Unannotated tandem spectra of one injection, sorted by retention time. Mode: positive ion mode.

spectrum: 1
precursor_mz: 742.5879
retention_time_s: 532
#m/e, Relative intensity
724.629, 18
724.575, 36
563.519, 19
562.521, 59
544.512, 37
503.108, 22
429.088, 19
355.066, 20
300.064, 28
299.066, 56
281.051, 25
280.268, 23
262.251, 100
148.061, 21

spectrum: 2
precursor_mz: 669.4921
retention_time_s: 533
#m/e, Relative intensity
669.491, 100
667.494, 7
666.510, 3
666.435, 4
648.419, 3
641.970, 3
503.345, 4
411.305, 3
286.056, 3
169.034, 3
164.167, 3
159.121, 3
117.088, 4
108.084, 3

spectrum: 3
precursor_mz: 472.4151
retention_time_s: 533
#m/e, Relative intensity
472.418, 100
435.323, 7
413.303, 6
412.403, 14
398.396, 7
396.371, 13
304.981, 6
302.075, 9
213.164, 6
203.098, 6
161.130, 6
153.003, 9
152.111, 11
135.120, 9

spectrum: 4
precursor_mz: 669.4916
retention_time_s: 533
#m/e, Relative intensity
669.492, 100
667.523, 5
667.492, 3
667.444, 2
666.430, 2
638.115, 2
293.170, 2
280.260, 2
249.110, 2
219.056, 2
186.128, 3
175.130, 2
117.087, 2
85.060, 2

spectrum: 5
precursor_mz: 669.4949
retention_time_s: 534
#m/e, Relative intensity
669.493, 100
667.407, 6
666.539, 5
666.490, 6
666.439, 11
576.911, 5
323.207, 5
320.880, 5
287.172, 6
284.822, 5
255.180, 6
181.081, 5
162.903, 7
137.107, 6

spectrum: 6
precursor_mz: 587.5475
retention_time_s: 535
#m/e, Relative intensity
587.551, 100
585.470, 17
558.021, 13
557.966, 5
549.450, 6
496.312, 7
470.360, 6
413.967, 6
400.328, 8
246.922, 6
204.161, 7
195.100, 6
136.126, 7
117.089, 6

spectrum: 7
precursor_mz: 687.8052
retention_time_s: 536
#m/e, Relative intensity
687.795, 100
685.542, 23
685.505, 25
685.446, 30
271.154, 18
233.172, 18
195.811, 19
190.900, 28
186.137, 18
177.121, 22
157.127, 23
117.080, 27
116.081, 18
115.074, 20

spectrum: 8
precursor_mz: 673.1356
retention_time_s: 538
#m/e, Relative intensity
671.509, 78
670.195, 37
669.528, 43
669.460, 38
563.369, 39
457.807, 53
302.214, 56
175.131, 100
174.124, 39
169.088, 42
166.124, 78
137.104, 51
133.083, 66
87.040, 61

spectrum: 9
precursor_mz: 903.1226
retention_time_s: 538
#m/e, Relative intensity
903.126, 100
900.647, 8
900.223, 9
900.145, 9
807.070, 9
707.461, 7
494.823, 7
399.311, 11
338.234, 9
323.139, 7
273.195, 8
166.121, 7
137.103, 7
100.086, 6

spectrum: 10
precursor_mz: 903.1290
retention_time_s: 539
#m/e, Relative intensity
903.125, 100
901.616, 13
900.649, 6
899.662, 8
899.619, 10
892.654, 6
853.594, 8
739.160, 6
698.517, 6
447.292, 6
238.160, 6
142.930, 8
103.074, 7
89.055, 6

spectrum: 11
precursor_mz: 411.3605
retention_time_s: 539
#m/e, Relative intensity
411.358, 100
409.388, 16
409.369, 10
409.256, 15
409.208, 10
297.263, 9
245.230, 9
215.181, 10
201.127, 10
187.038, 9
147.116, 10
121.101, 14
113.064, 12
105.065, 12

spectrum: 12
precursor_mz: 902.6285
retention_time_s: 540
#m/e, Relative intensity
902.621, 100
900.635, 13
900.157, 11
899.672, 7
899.358, 4
882.579, 4
877.596, 4
629.109, 4
603.407, 4
411.992, 5
391.243, 5
233.172, 12
175.132, 4
166.131, 5

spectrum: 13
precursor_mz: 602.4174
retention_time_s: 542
#m/e, Relative intensity
600.494, 14
599.727, 11
558.015, 18
412.368, 53
411.361, 100
409.261, 19
380.253, 15
317.173, 22
267.177, 20
260.233, 11
244.168, 13
189.064, 12
186.124, 16
117.087, 11

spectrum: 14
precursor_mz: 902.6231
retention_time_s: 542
#m/e, Relative intensity
902.627, 100
900.546, 5
900.142, 13
845.242, 4
745.572, 4
735.067, 4
606.902, 4
571.854, 4
563.371, 5
469.759, 6
357.259, 5
302.710, 4
168.917, 5
113.129, 4

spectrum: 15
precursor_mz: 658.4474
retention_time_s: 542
#m/e, Relative intensity
658.445, 100
656.836, 7
656.469, 7
655.526, 9
650.787, 7
573.545, 7
429.302, 7
405.249, 8
401.235, 9
233.813, 9
215.151, 8
137.105, 9
108.084, 8
99.076, 14

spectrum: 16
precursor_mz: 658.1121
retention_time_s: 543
#m/e, Relative intensity
658.106, 100
656.442, 18
656.183, 13
654.968, 20
638.408, 15
621.423, 14
307.162, 13
223.096, 15
205.155, 13
195.813, 15
175.136, 18
124.995, 14
115.069, 16
81.069, 15

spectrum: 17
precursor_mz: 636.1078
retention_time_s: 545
#m/e, Relative intensity
633.446, 98
632.501, 77
438.313, 65
373.234, 98
336.257, 70
295.699, 100
281.851, 58
247.827, 60
175.134, 63
159.145, 65
117.089, 93
108.083, 67
99.117, 55
99.082, 70

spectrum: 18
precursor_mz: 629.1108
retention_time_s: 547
#m/e, Relative intensity
621.423, 43
607.409, 56
575.751, 46
501.418, 46
445.778, 46
234.834, 69
222.071, 46
210.125, 51
206.137, 71
190.902, 67
186.124, 100
175.132, 54
131.067, 68
117.090, 53

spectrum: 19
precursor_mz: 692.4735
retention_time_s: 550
#m/e, Relative intensity
692.463, 100
690.472, 18
687.249, 13
475.294, 12
445.371, 13
433.276, 14
419.324, 16
336.737, 16
291.217, 15
217.100, 18
190.905, 18
115.068, 13
108.083, 39
87.034, 14

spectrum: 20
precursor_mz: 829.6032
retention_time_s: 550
#m/e, Relative intensity
829.605, 100
828.088, 8
771.519, 9
770.510, 17
769.516, 11
643.340, 9
551.338, 8
266.143, 8
237.098, 8
182.885, 8
177.107, 8
137.109, 9
117.089, 12
115.070, 8

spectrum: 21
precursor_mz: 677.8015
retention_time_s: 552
#m/e, Relative intensity
677.793, 100
550.335, 9
447.293, 12
437.221, 10
395.256, 12
345.164, 9
243.161, 13
233.173, 12
215.162, 12
186.126, 12
175.129, 12
137.106, 9
117.088, 9
87.042, 14

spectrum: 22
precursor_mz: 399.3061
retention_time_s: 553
#m/e, Relative intensity
399.306, 100
397.417, 13
397.286, 10
397.175, 9
384.391, 5
283.723, 6
283.259, 6
282.268, 6
266.841, 5
210.089, 10
209.074, 6
137.052, 6
117.955, 5
113.076, 7

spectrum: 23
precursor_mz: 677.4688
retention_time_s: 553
#m/e, Relative intensity
677.466, 100
675.512, 30
675.458, 22
552.869, 19
521.330, 20
447.292, 18
409.269, 19
307.209, 19
301.196, 17
175.133, 19
173.148, 18
137.107, 31
117.092, 58
99.080, 26

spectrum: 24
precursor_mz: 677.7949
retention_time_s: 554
#m/e, Relative intensity
677.794, 100
676.141, 8
675.528, 9
675.485, 12
674.471, 9
640.430, 7
447.311, 7
406.273, 7
291.212, 7
175.136, 12
137.110, 13
117.089, 10
108.085, 17
101.093, 8

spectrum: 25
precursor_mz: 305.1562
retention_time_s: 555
#m/e, Relative intensity
305.156, 100
303.195, 1
303.094, 2
260.195, 2
259.106, 2
157.095, 2
157.036, 2
138.909, 2
138.015, 2
83.085, 2

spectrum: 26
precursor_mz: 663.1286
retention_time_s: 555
#m/e, Relative intensity
551.325, 40
505.321, 32
495.264, 34
398.318, 33
327.085, 47
273.175, 70
233.181, 76
195.806, 100
188.103, 36
166.127, 84
137.103, 70
117.091, 93
115.074, 35
108.086, 56

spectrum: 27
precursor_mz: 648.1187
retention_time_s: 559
#m/e, Relative intensity
646.455, 45
645.487, 48
491.312, 48
279.199, 58
235.158, 60
233.177, 55
229.826, 59
195.149, 47
185.126, 53
157.117, 41
117.090, 100
108.083, 88
101.096, 48
99.078, 57

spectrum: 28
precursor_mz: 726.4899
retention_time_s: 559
#m/e, Relative intensity
726.490, 89
724.984, 37
724.753, 48
724.495, 100
724.434, 35
724.240, 58
723.463, 53
596.053, 47
514.362, 37
446.289, 53
435.259, 46
291.210, 40
219.173, 43
215.154, 38

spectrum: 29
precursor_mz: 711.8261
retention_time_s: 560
#m/e, Relative intensity
711.816, 100
709.991, 10
709.575, 10
709.470, 20
709.027, 10
325.220, 10
233.176, 21
195.150, 12
186.123, 18
175.135, 14
166.126, 17
157.123, 14
117.089, 38
101.097, 25

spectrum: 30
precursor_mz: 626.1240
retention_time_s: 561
#m/e, Relative intensity
624.033, 18
623.032, 100
622.027, 14
559.010, 2
541.008, 6
540.008, 3
477.989, 2
351.957, 3
331.954, 3
329.960, 2
287.945, 4
267.938, 3
227.924, 2
108.084, 3

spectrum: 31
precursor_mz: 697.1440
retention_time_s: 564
#m/e, Relative intensity
697.147, 100
695.473, 31
695.228, 31
693.718, 14
653.667, 12
637.410, 15
553.694, 12
423.222, 12
274.209, 12
223.811, 14
209.077, 14
190.901, 22
117.089, 26
99.079, 19

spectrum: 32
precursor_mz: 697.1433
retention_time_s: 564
#m/e, Relative intensity
697.143, 100
695.475, 32
695.236, 16
695.161, 11
694.548, 14
693.975, 13
693.470, 20
233.177, 15
215.143, 16
190.903, 34
175.127, 12
165.096, 13
137.107, 15
117.088, 24

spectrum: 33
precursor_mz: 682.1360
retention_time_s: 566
#m/e, Relative intensity
682.127, 100
680.469, 29
679.454, 17
593.410, 19
405.958, 17
357.268, 17
290.202, 22
253.845, 16
233.173, 35
219.141, 17
186.127, 23
186.107, 19
175.131, 20
137.106, 68

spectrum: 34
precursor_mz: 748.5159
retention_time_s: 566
#m/e, Relative intensity
748.511, 100
746.505, 23
746.169, 16
745.835, 23
745.603, 8
745.514, 24
743.671, 12
505.343, 12
350.231, 8
283.301, 8
283.261, 12
203.076, 9
190.900, 8
117.089, 9

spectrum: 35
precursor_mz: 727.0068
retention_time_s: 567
#m/e, Relative intensity
727.009, 100
724.999, 29
724.738, 21
724.493, 35
724.274, 14
724.023, 26
723.466, 22
685.439, 21
510.315, 14
283.263, 52
175.138, 29
130.100, 14
117.093, 14
101.093, 18

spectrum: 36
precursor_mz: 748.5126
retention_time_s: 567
#m/e, Relative intensity
748.508, 100
746.843, 12
746.528, 16
746.473, 12
746.167, 25
745.833, 55
745.499, 11
744.912, 11
707.490, 12
489.326, 12
283.257, 19
205.138, 15
188.103, 16
89.057, 11

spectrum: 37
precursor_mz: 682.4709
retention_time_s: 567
#m/e, Relative intensity
679.461, 60
645.440, 58
629.380, 42
562.409, 48
513.255, 47
447.284, 62
433.283, 44
326.724, 47
239.093, 42
206.140, 100
195.147, 88
190.908, 44
161.133, 62
117.089, 52

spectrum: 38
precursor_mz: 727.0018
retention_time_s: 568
#m/e, Relative intensity
727.004, 100
725.170, 10
724.753, 16
724.529, 15
724.488, 17
724.248, 17
724.044, 9
723.478, 10
712.367, 9
277.204, 13
175.133, 9
166.126, 11
117.088, 17
89.055, 11

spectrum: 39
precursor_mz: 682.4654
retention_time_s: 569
#m/e, Relative intensity
682.471, 100
680.446, 9
679.971, 7
679.431, 12
389.262, 8
331.734, 7
283.263, 9
273.219, 14
239.925, 8
233.172, 8
224.179, 7
195.147, 13
175.128, 14
117.091, 11

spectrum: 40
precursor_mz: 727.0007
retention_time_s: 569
#m/e, Relative intensity
727.004, 100
725.007, 12
724.523, 18
724.242, 16
723.487, 8
667.792, 9
503.350, 7
466.799, 9
401.928, 9
349.178, 8
283.278, 11
141.089, 8
121.077, 9
117.090, 8

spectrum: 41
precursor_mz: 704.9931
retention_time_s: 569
#m/e, Relative intensity
704.988, 100
701.553, 14
701.347, 17
573.440, 13
496.321, 23
459.396, 12
414.156, 15
284.270, 17
283.264, 30
207.879, 17
178.129, 12
128.095, 13
117.084, 12
89.058, 12

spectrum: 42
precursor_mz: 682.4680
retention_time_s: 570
#m/e, Relative intensity
682.470, 100
680.508, 15
679.456, 11
455.340, 6
340.254, 6
302.202, 7
281.858, 6
255.156, 6
224.170, 8
215.146, 7
175.139, 8
166.141, 8
117.092, 9
108.084, 5

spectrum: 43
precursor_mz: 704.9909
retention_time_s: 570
#m/e, Relative intensity
704.991, 100
702.808, 17
702.507, 44
702.140, 19
702.011, 17
679.485, 14
446.779, 15
438.787, 16
381.187, 15
283.264, 39
273.193, 14
203.055, 14
157.129, 15
101.099, 16

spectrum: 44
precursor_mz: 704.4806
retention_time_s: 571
#m/e, Relative intensity
704.491, 100
702.009, 19
701.473, 6
656.203, 6
505.340, 6
447.297, 7
416.273, 6
283.263, 24
217.107, 7
215.142, 7
133.082, 8
117.086, 11
115.071, 6
87.041, 6

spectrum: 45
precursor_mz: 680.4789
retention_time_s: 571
#m/e, Relative intensity
678.889, 49
678.482, 40
677.489, 100
553.366, 51
508.257, 40
253.848, 43
247.818, 44
217.108, 60
168.126, 44
154.028, 39
137.105, 46
117.092, 39
108.083, 88
87.042, 44

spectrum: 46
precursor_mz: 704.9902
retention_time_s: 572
#m/e, Relative intensity
704.994, 100
702.503, 11
701.811, 21
701.485, 14
669.714, 12
578.910, 8
563.320, 9
408.301, 8
288.696, 9
262.136, 8
203.057, 8
161.119, 16
157.097, 11
108.084, 11

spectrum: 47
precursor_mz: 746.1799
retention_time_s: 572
#m/e, Relative intensity
746.173, 100
744.602, 23
743.839, 36
743.613, 24
743.003, 22
660.451, 27
612.732, 24
505.371, 26
452.260, 23
447.293, 41
357.034, 23
244.178, 27
175.133, 33
81.068, 22

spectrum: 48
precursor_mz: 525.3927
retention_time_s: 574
#m/e, Relative intensity
525.390, 100
522.409, 7
489.309, 6
387.034, 6
282.279, 6
209.082, 7
208.929, 8
190.899, 27
165.096, 6
153.932, 6
151.072, 6
137.094, 6
117.091, 8
80.952, 9

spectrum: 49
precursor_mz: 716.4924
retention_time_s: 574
#m/e, Relative intensity
716.486, 100
714.951, 12
714.490, 13
713.618, 11
712.621, 10
563.376, 13
493.998, 10
447.300, 11
367.180, 10
267.177, 10
187.093, 10
175.132, 19
158.133, 10
101.095, 11

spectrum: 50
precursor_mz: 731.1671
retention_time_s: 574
#m/e, Relative intensity
731.161, 100
729.527, 9
729.184, 9
728.643, 9
728.014, 11
685.190, 9
621.414, 11
518.345, 9
438.791, 9
375.933, 9
274.855, 13
175.122, 14
157.124, 12
117.089, 17

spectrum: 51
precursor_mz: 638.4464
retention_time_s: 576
#m/e, Relative intensity
638.447, 100
636.472, 6
635.974, 8
635.438, 5
569.373, 4
541.399, 4
306.825, 4
284.270, 5
283.261, 9
279.217, 4
193.165, 4
189.117, 4
166.126, 4
108.083, 3

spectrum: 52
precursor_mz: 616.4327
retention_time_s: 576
#m/e, Relative intensity
540.001, 97
477.990, 65
455.985, 44
413.978, 48
393.972, 68
331.952, 100
311.945, 56
309.954, 35
290.924, 37
289.944, 52
246.924, 39
245.937, 58
227.922, 35
212.917, 39

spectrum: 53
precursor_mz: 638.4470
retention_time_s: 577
#m/e, Relative intensity
638.448, 100
636.540, 4
636.454, 4
635.971, 7
635.416, 8
635.375, 4
569.378, 4
416.303, 4
283.264, 14
239.234, 3
190.906, 6
173.080, 4
159.098, 5
117.086, 5

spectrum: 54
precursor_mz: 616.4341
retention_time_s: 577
#m/e, Relative intensity
616.440, 100
558.015, 51
540.007, 83
477.988, 34
413.977, 40
393.974, 42
331.955, 24
290.928, 32
289.941, 53
274.929, 40
269.941, 57
267.941, 32
245.935, 35
167.941, 24

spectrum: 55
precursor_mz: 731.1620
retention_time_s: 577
#m/e, Relative intensity
731.155, 100
728.039, 17
661.461, 15
621.413, 24
569.388, 20
551.913, 15
505.360, 20
447.284, 18
336.711, 17
312.177, 16
135.079, 18
117.089, 25
110.069, 16
81.021, 16

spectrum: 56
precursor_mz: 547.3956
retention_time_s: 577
#m/e, Relative intensity
545.398, 10
545.351, 6
483.160, 3
323.148, 16
306.136, 20
305.137, 100
211.023, 4
197.074, 4
195.131, 4
194.014, 4
193.012, 29
149.094, 3
142.081, 4
113.130, 11

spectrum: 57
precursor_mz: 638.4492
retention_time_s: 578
#m/e, Relative intensity
638.451, 100
635.964, 10
635.420, 5
634.910, 10
591.494, 6
569.382, 6
493.049, 5
467.282, 5
433.300, 5
353.154, 5
352.827, 4
283.262, 13
197.077, 5
190.893, 5

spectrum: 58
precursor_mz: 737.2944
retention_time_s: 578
#m/e, Relative intensity
734.014, 15
733.528, 9
719.492, 10
699.473, 12
635.009, 10
571.390, 11
570.394, 37
569.385, 100
465.357, 10
457.253, 16
451.000, 9
393.274, 9
310.719, 10
248.827, 9

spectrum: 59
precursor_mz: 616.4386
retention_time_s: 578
#m/e, Relative intensity
616.439, 100
540.008, 34
477.988, 23
475.994, 17
455.991, 18
393.968, 21
331.951, 17
309.955, 15
289.945, 22
287.945, 18
246.916, 19
245.934, 29
243.937, 16
227.924, 15

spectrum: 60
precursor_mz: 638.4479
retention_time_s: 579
#m/e, Relative intensity
638.446, 100
636.478, 6
636.391, 5
635.978, 4
635.478, 4
635.420, 4
541.417, 4
328.224, 4
308.254, 5
283.261, 12
282.225, 4
193.011, 4
186.136, 7
159.120, 6

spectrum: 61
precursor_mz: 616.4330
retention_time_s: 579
#m/e, Relative intensity
616.438, 100
558.012, 20
540.002, 41
477.987, 25
415.967, 15
393.974, 18
332.936, 14
331.952, 15
309.955, 15
289.944, 17
245.935, 16
243.939, 14
228.909, 16
227.924, 16

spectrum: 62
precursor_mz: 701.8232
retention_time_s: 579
#m/e, Relative intensity
701.815, 100
699.589, 12
695.009, 9
660.189, 9
416.274, 8
411.379, 9
411.220, 9
325.211, 8
287.203, 8
285.850, 9
233.172, 19
175.134, 15
117.089, 14
108.085, 13

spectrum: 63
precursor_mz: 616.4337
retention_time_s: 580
#m/e, Relative intensity
616.435, 100
558.020, 29
540.001, 49
477.983, 25
475.991, 25
413.976, 45
393.965, 42
373.962, 26
289.943, 33
287.946, 26
269.935, 27
248.916, 25
245.938, 53
227.927, 26

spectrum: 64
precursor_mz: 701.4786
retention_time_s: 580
#m/e, Relative intensity
701.476, 100
699.576, 30
679.462, 18
632.810, 16
447.293, 21
422.261, 17
325.883, 16
318.861, 20
272.181, 17
249.853, 16
244.170, 21
233.176, 19
186.122, 28
108.083, 32

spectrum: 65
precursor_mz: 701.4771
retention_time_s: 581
#m/e, Relative intensity
701.479, 100
699.879, 10
699.577, 7
679.453, 7
674.327, 7
381.745, 6
305.854, 7
281.176, 7
195.169, 8
194.012, 6
175.131, 6
117.088, 9
99.073, 6
87.079, 9

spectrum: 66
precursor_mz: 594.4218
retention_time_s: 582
#m/e, Relative intensity
594.418, 100
592.457, 7
591.424, 12
591.391, 6
590.892, 7
524.372, 5
472.453, 4
463.412, 5
384.743, 8
346.968, 5
283.261, 6
204.091, 6
132.989, 4
113.090, 4

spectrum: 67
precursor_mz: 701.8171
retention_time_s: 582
#m/e, Relative intensity
701.815, 100
505.335, 10
431.281, 13
281.862, 9
267.184, 14
254.174, 20
233.175, 10
215.151, 11
213.115, 11
195.146, 10
185.114, 10
175.120, 11
117.089, 20
85.067, 10

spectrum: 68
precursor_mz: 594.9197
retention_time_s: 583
#m/e, Relative intensity
594.927, 100
592.397, 9
592.147, 9
591.389, 13
573.040, 8
556.068, 14
297.168, 9
283.259, 30
270.863, 9
258.896, 10
248.912, 9
208.889, 8
107.087, 11
99.115, 8

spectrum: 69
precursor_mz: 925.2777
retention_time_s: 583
#m/e, Relative intensity
922.987, 24
922.017, 100
921.620, 14
789.988, 10
371.100, 18
355.066, 31
344.019, 12
338.947, 11
324.971, 11
299.064, 17
282.054, 12
261.130, 12
166.988, 12
118.956, 10

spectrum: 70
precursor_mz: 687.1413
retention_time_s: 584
#m/e, Relative intensity
687.134, 100
685.523, 12
685.442, 29
685.129, 13
684.509, 14
679.449, 15
421.291, 13
344.243, 11
297.195, 14
215.150, 14
188.905, 13
181.078, 11
179.101, 12
173.074, 14

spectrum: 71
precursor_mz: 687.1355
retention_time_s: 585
#m/e, Relative intensity
687.142, 100
685.563, 14
685.448, 33
684.558, 8
683.512, 9
679.466, 10
605.156, 8
564.393, 10
487.329, 10
418.278, 7
264.169, 8
166.125, 17
99.077, 12
81.028, 10

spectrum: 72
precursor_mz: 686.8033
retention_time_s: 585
#m/e, Relative intensity
686.802, 100
659.963, 7
564.375, 7
505.325, 11
438.287, 8
325.214, 8
259.846, 11
244.163, 7
197.140, 7
195.149, 12
190.902, 8
186.120, 7
108.081, 12
99.078, 10

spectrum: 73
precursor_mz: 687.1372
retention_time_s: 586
#m/e, Relative intensity
687.134, 100
685.438, 10
683.418, 4
679.461, 4
505.329, 7
467.308, 5
325.220, 4
233.177, 4
215.142, 7
175.132, 4
157.120, 4
137.103, 5
117.089, 5
115.074, 4

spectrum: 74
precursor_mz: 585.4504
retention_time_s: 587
#m/e, Relative intensity
585.444, 100
582.622, 11
517.153, 10
466.263, 9
415.090, 8
357.178, 8
350.969, 11
266.925, 8
253.106, 8
238.150, 11
219.031, 11
199.995, 8
190.905, 8
132.991, 7

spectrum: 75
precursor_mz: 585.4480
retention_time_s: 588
#m/e, Relative intensity
585.449, 100
583.430, 3
583.373, 3
583.241, 4
558.020, 6
529.357, 3
250.847, 3
243.011, 3
211.124, 3
195.098, 4
174.999, 3
123.080, 3
123.038, 5
85.100, 6

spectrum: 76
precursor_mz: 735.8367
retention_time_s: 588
#m/e, Relative intensity
735.836, 100
734.022, 25
608.731, 11
547.384, 13
478.037, 11
401.258, 13
383.267, 9
291.222, 13
253.847, 10
175.131, 10
173.074, 30
115.073, 11
99.117, 9
99.079, 19

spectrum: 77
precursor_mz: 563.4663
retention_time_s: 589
#m/e, Relative intensity
563.467, 54
561.377, 24
508.411, 12
507.400, 42
293.170, 43
264.929, 11
238.114, 17
237.110, 100
210.121, 13
209.117, 55
195.099, 11
191.105, 14
172.079, 11
153.047, 13

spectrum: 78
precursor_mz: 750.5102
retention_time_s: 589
#m/e, Relative intensity
750.514, 100
747.766, 7
747.510, 17
698.492, 7
679.473, 6
623.428, 6
585.451, 16
562.368, 8
431.270, 6
424.302, 8
371.248, 12
313.193, 11
228.999, 7
176.959, 6

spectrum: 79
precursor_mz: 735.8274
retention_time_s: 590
#m/e, Relative intensity
735.835, 100
734.189, 20
733.977, 16
733.546, 26
733.508, 28
563.381, 15
511.178, 15
402.291, 16
294.109, 16
291.216, 16
277.199, 15
173.077, 15
115.074, 22
108.092, 19

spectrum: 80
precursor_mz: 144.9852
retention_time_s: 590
#m/e, Relative intensity
132.973, 3
132.951, 3
131.959, 60
121.965, 100
117.976, 5
114.955, 4

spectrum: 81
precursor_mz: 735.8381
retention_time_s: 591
#m/e, Relative intensity
735.839, 100
734.255, 7
734.170, 7
734.085, 8
734.007, 16
733.514, 20
716.036, 8
710.806, 7
646.401, 9
632.929, 7
336.223, 8
225.083, 7
158.962, 7
101.097, 8

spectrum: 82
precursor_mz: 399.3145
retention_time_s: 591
#m/e, Relative intensity
399.309, 100
397.320, 4
397.290, 6
397.218, 5
338.067, 5
282.287, 5
269.931, 8
259.037, 5
191.955, 4
181.086, 4
177.981, 4
159.981, 4
131.092, 4
120.968, 4

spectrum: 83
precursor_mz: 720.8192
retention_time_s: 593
#m/e, Relative intensity
720.822, 100
718.713, 10
717.548, 15
717.063, 10
634.239, 9
473.981, 12
467.306, 17
422.288, 10
371.245, 12
321.213, 11
291.152, 12
215.138, 12
117.090, 10
108.084, 12

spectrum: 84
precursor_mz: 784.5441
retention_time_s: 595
#m/e, Relative intensity
784.535, 100
783.038, 12
782.555, 11
781.558, 8
781.040, 8
505.338, 8
489.290, 7
328.131, 8
307.197, 7
301.176, 8
287.191, 8
278.015, 10
209.134, 7
157.127, 11

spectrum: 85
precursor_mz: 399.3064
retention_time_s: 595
#m/e, Relative intensity
399.307, 100
397.331, 8
393.985, 6
378.999, 6
357.996, 6
353.691, 7
351.174, 7
350.992, 5
291.150, 6
229.989, 5
212.912, 5
140.059, 7
137.057, 11
115.964, 11

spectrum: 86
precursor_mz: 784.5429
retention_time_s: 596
#m/e, Relative intensity
784.539, 100
782.841, 6
782.066, 18
781.754, 6
781.128, 13
780.855, 10
740.002, 6
694.965, 6
690.474, 6
493.258, 6
449.275, 5
434.267, 6
407.321, 7
380.283, 7

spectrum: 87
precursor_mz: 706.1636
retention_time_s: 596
#m/e, Relative intensity
681.201, 65
665.464, 63
512.661, 100
496.327, 67
406.278, 67
325.242, 67
261.705, 86
244.164, 69
216.036, 80
203.052, 100
186.120, 69
117.091, 78
108.085, 63
99.081, 74

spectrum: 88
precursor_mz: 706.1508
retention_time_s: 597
#m/e, Relative intensity
706.155, 100
703.732, 24
703.500, 19
703.195, 18
702.455, 25
669.440, 27
621.421, 27
317.896, 20
273.192, 18
233.173, 23
227.810, 18
215.144, 19
190.904, 26
117.089, 25

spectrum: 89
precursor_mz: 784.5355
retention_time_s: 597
#m/e, Relative intensity
784.540, 100
782.896, 10
781.544, 11
780.856, 6
775.555, 7
706.817, 7
705.506, 7
478.504, 7
467.849, 6
381.232, 6
323.159, 6
213.114, 6
186.117, 9
131.067, 6

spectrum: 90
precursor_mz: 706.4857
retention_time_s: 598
#m/e, Relative intensity
706.479, 100
703.523, 15
681.469, 15
679.478, 16
477.332, 16
449.301, 15
423.027, 15
336.982, 17
293.198, 15
264.174, 16
233.174, 26
228.818, 19
166.123, 15
81.027, 21

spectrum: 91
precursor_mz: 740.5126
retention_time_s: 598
#m/e, Relative intensity
740.517, 100
738.756, 39
738.519, 28
737.495, 9
736.510, 17
724.250, 16
687.125, 24
594.071, 10
351.172, 11
339.175, 10
311.176, 14
229.014, 9
181.085, 9
117.089, 12
